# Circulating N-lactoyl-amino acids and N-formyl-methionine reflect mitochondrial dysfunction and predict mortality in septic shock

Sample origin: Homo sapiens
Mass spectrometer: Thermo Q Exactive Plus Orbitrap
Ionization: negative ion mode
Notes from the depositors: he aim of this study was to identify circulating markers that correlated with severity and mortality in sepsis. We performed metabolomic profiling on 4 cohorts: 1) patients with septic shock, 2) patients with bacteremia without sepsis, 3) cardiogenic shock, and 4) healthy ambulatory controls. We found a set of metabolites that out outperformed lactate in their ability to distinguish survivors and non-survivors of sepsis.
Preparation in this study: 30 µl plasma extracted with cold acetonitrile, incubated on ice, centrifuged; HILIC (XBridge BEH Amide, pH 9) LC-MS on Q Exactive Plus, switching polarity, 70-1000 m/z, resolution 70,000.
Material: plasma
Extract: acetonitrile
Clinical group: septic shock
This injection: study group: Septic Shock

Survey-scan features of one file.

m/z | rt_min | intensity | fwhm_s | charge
197.046 | 3.85 | 2.4e5 | 6 | -
168.832 | 3.85 | 2.0e5 | 10 | -
187.061 | 3.85 | 1.9e5 | 6 | -
238.913 | 3.85 | 1.6e5 | 5 | -
222.968 | 3.85 | 1.6e5 | 10 | -
159.939 | 3.85 | 1.5e5 | 4 | -
144.013 | 3.85 | 1.5e5 | 5 | -
175.025 | 3.85 | 1.4e5 | 15 | -
289.637 | 3.85 | 1.3e5 | 5 | -
159.845 | 3.85 | 1.1e5 | 13 | -
166.984 | 3.85 | 1.1e5 | 11 | -
161.842 | 3.85 | 1.1e5 | 13 | -
144.103 | 3.85 | 8.5e4 | 7 | -
544.259 | 3.85 | 7.4e4 | 16 | -
183.016 | 3.85 | 7.0e4 | 6 | -
491.168 | 3.85 | 6.8e4 | 12 | -
377.957 | 3.85 | 6.4e4 | 5 | -
489.152 | 3.85 | 6.4e4 | 5 | -
442.143 | 3.85 | 5.7e4 | 9 | -
373.102 | 3.85 | 5.6e4 | 8 | -
87.020 | 3.85 | 5.5e4 | 19 | -
114.935 | 3.85 | 5.1e4 | 14 | -
300.068 | 3.85 | 5.1e4 | 11 | -
114.031 | 3.85 | 4.6e4 | 9 | -
148.040 | 3.85 | 4.4e4 | 15 | -
177.041 | 3.85 | 4.3e4 | 10 | -
116.929 | 3.87 | 9.7e5 | 16 | -
135.895 | 3.87 | 8.5e5 | 7 | -
152.884 | 3.87 | 7.7e5 | 11 | -
213.017 | 3.87 | 7.4e5 | 7 | 1
545.252 | 3.87 | 7.3e5 | 5 | 1
627.375 | 3.87 | 7.2e5 | 5 | 1
150.887 | 3.87 | 7.1e5 | 11 | -
269.067 | 3.87 | 6.7e5 | 4 | -
201.027 | 3.87 | 6.3e5 | 11 | -
479.229 | 3.87 | 5.6e5 | 5 | 1
210.842 | 3.87 | 5.0e5 | 10 | -
270.798 | 3.87 | 4.6e5 | 10 | -
157.027 | 3.87 | 4.5e5 | 9 | -
267.124 | 3.87 | 4.2e5 | 5 | -
158.021 | 3.87 | 3.9e5 | 11 | -
175.072 | 3.87 | 3.8e5 | 5 | -
132.900 | 3.87 | 3.7e5 | 7 | -
208.845 | 3.87 | 3.6e5 | 10 | -
276.978 | 3.87 | 3.5e5 | 12 | -
174.964 | 3.87 | 3.3e5 | 11 | -
219.037 | 3.87 | 3.2e5 | 6 | -
147.047 | 3.87 | 3.1e5 | 9 | -
307.119 | 3.87 | 2.9e5 | 4 | -
137.892 | 3.87 | 2.6e5 | 7 | -
154.881 | 3.87 | 2.5e5 | 10 | -
212.840 | 3.87 | 2.5e5 | 10 | -
280.097 | 3.87 | 2.3e5 | 5 | -
355.068 | 3.87 | 2.0e5 | 5 | -
235.069 | 3.87 | 1.9e5 | 9 | -
354.102 | 3.87 | 1.8e5 | 5 | -
159.024 | 3.87 | 1.8e5 | 9 | -
272.795 | 3.87 | 1.5e5 | 10 | -
195.906 | 3.87 | 1.5e5 | 11 | -
278.975 | 3.87 | 1.5e5 | 15 | -
371.105 | 3.87 | 1.4e5 | 12 | -
469.245 | 3.87 | 1.2e5 | 6 | -
354.072 | 3.87 | 1.2e5 | 5 | -
117.929 | 3.87 | 1.1e5 | 13 | -
261.001 | 3.87 | 1.1e5 | 6 | -
157.037 | 3.87 | 1.0e5 | 10 | -
186.077 | 3.87 | 1.0e5 | 9 | -
275.036 | 3.87 | 1.0e5 | 11 | -
226.816 | 3.87 | 1.0e5 | 10 | -
153.869 | 3.87 | 9.4e4 | 9 | -
221.035 | 3.87 | 9.2e4 | 7 | -
200.986 | 3.87 | 8.9e4 | 13 | -
146.051 | 3.87 | 8.7e4 | 6 | -
275.982 | 3.87 | 8.3e4 | 10 | -
261.089 | 3.87 | 8.0e4 | 10 | -
168.858 | 3.87 | 7.9e4 | 11 | -
224.819 | 3.87 | 7.6e4 | 9 | -
166.861 | 3.87 | 7.3e4 | 9 | -
173.968 | 3.87 | 7.2e4 | 21 | -
173.057 | 3.87 | 7.1e4 | 14 | -
277.978 | 3.87 | 6.8e4 | 9 | -
281.055 | 3.87 | 6.8e4 | 5 | -
138.890 | 3.87 | 6.7e4 | 6 | -
344.731 | 3.87 | 6.3e4 | 8 | -
273.092 | 3.87 | 5.9e4 | 9 | -
231.028 | 3.87 | 5.8e4 | 13 | -
271.041 | 3.87 | 5.3e4 | 9 | -
156.044 | 3.87 | 5.3e4 | 5 | -
288.769 | 3.87 | 5.3e4 | 8 | -
398.104 | 3.87 | 4.9e4 | 9 | -
237.003 | 3.87 | 4.8e4 | 8 | -
199.038 | 3.89 | 7.3e5 | 6 | -
268.801 | 3.89 | 6.4e5 | 10 | -
225.113 | 3.89 | 4.8e5 | 5 | -
561.247 | 3.89 | 4.6e5 | 5 | 1
295.121 | 3.89 | 4.1e5 | 5 | 2
98.967 | 3.89 | 3.9e5 | 16 | -
266.804 | 3.89 | 3.8e5 | 10 | -
589.233 | 3.89 | 3.2e5 | 6 | 1
173.004 | 3.89 | 3.1e5 | 8 | -
201.035 | 3.89 | 2.4e5 | 25 | -
284.775 | 3.89 | 2.1e5 | 9 | -
130.957 | 3.89 | 1.6e5 | 8 | -
328.757 | 3.89 | 1.5e5 | 9 | -
182.032 | 3.89 | 1.5e5 | 16 | -
286.772 | 3.89 | 1.4e5 | 11 | -
270.618 | 3.89 | 9.1e4 | 6 | -
175.001 | 3.89 | 9.0e4 | 8 | -
324.763 | 3.89 | 8.5e4 | 9 | -
476.183 | 3.89 | 8.1e4 | 8 | -
185.022 | 3.89 | 6.4e4 | 16 | -
329.153 | 3.89 | 6.2e4 | 6 | -
386.716 | 3.89 | 6.1e4 | 9 | -
171.139 | 3.89 | 5.8e4 | 16 | -
228.813 | 3.89 | 4.9e4 | 6 | -
214.837 | 3.89 | 4.9e4 | 8 | -
87.045 | 3.91 | 9.4e5 | 6 | -
241.145 | 3.91 | 7.3e5 | 5 | -
201.054 | 3.91 | 6.3e5 | 9 | 1
611.215 | 3.91 | 3.1e5 | 5 | 1
326.760 | 3.91 | 1.7e5 | 10 | -
282.778 | 3.91 | 1.1e5 | 10 | -
171.832 | 3.91 | 9.9e4 | 14 | -
233.103 | 3.91 | 9.8e4 | 6 | -
467.229 | 3.91 | 9.5e4 | 5 | -
342.734 | 3.91 | 8.5e4 | 8 | -
269.051 | 3.91 | 6.6e4 | 5 | -
442.677 | 3.91 | 3.3e4 | 5 | -
399.130 | 3.93 | 3.5e5 | 5 | 1
197.808 | 3.93 | 2.7e5 | 16 | -
325.081 | 3.93 | 2.4e5 | 6 | -
195.811 | 3.93 | 2.1e5 | 18 | -
169.834 | 3.93 | 1.9e5 | 15 | -
167.837 | 3.93 | 1.5e5 | 16 | -
199.805 | 3.93 | 1.3e5 | 16 | -
327.078 | 3.93 | 8.3e4 | 5 | -
265.599 | 3.93 | 8.3e4 | 4 | -
583.230 | 3.93 | 6.7e4 | 5 | -
384.718 | 3.93 | 6.0e4 | 9 | -
265.075 | 3.93 | 4.6e4 | 10 | -
120.057 | 3.93 | 3.5e4 | 9 | -
126.020 | 3.93 | 2.9e4 | 8 | -
160.062 | 3.96 | 8.2e5 | 6 | -
124.002 | 3.96 | 2.8e5 | 16 | -
184.062 | 3.96 | 1.2e5 | 5 | -
236.057 | 3.96 | 1.1e5 | 5 | -
83.050 | 3.96 | 8.7e4 | 4 | -
181.123 | 3.96 | 8.0e4 | 6 | -
323.125 | 3.96 | 7.9e4 | 8 | -
106.041 | 3.96 | 6.6e4 | 18 | -
114.936 | 3.96 | 5.2e4 | 9 | -
141.011 | 3.96 | 4.1e4 | 9 | -
276.932 | 3.96 | 3.6e4 | 6 | -
401.146 | 3.98 | 4.8e5 | 6 | 1
140.913 | 3.98 | 3.0e5 | 14 | -
143.035 | 3.98 | 1.7e5 | 6 | -
142.910 | 3.98 | 1.7e5 | 14 | -
188.898 | 3.98 | 1.5e5 | 9 | -
190.895 | 3.98 | 1.0e5 | 9 | -
172.098 | 3.98 | 7.6e4 | 5 | -
441.213 | 3.98 | 6.6e4 | 5 | -
279.023 | 3.98 | 6.2e4 | 8 | -
214.884 | 3.98 | 3.4e4 | 6 | -
144.907 | 3.98 | 3.2e4 | 6 | -
192.876 | 3.98 | 3.0e4 | 5 | -
131.071 | 4.00 | 8.6e5 | 5 | 1
259.130 | 4.00 | 3.9e5 | 5 | -
119.947 | 4.00 | 2.5e5 | 19 | -
119.017 | 4.00 | 1.6e5 | 18 | -
532.183 | 4.00 | 1.5e5 | 5 | -
121.944 | 4.00 | 9.4e4 | 13 | -
132.921 | 4.00 | 6.6e4 | 6 | -
250.835 | 4.00 | 5.4e4 | 5 | -
169.929 | 4.00 | 5.0e4 | 6 | -
248.838 | 4.00 | 4.9e4 | 5 | -
134.918 | 4.00 | 4.2e4 | 8 | -
190.879 | 4.00 | 4.1e4 | 5 | -
378.242 | 4.00 | 3.5e4 | 6 | -
94.005 | 4.00 | 3.3e4 | 9 | -
212.887 | 4.00 | 3.1e4 | 5 | -
292.845 | 4.00 | 3.1e4 | 5 | -
102.038 | 4.00 | 3.0e4 | 6 | -
142.020 | 4.02 | 2.3e5 | 17 | -
99.007 | 4.02 | 1.4e5 | 10 | -
613.906 | 4.02 | 1.3e5 | 8 | -
167.932 | 4.02 | 1.3e5 | 8 | -
74.962 | 4.02 | 1.0e5 | 8 | -
273.107 | 4.02 | 9.8e4 | 6 | -
109.041 | 4.02 | 8.7e4 | 22 | -
146.966 | 4.02 | 6.6e4 | 9 | -
172.958 | 4.02 | 4.6e4 | 6 | -
76.959 | 4.02 | 3.8e4 | 8 | -
223.020 | 4.02 | 3.2e4 | 8 | -
360.152 | 4.04 | 1.4e5 | 7 | -
209.013 | 4.04 | 1.4e5 | 5 | -
127.001 | 4.04 | 1.1e5 | 15 | -
118.969 | 4.04 | 9.1e4 | 9 | -
181.009 | 4.04 | 6.8e4 | 5 | -
129.092 | 4.04 | 5.7e4 | 19 | -
156.965 | 4.04 | 5.1e4 | 5 | -
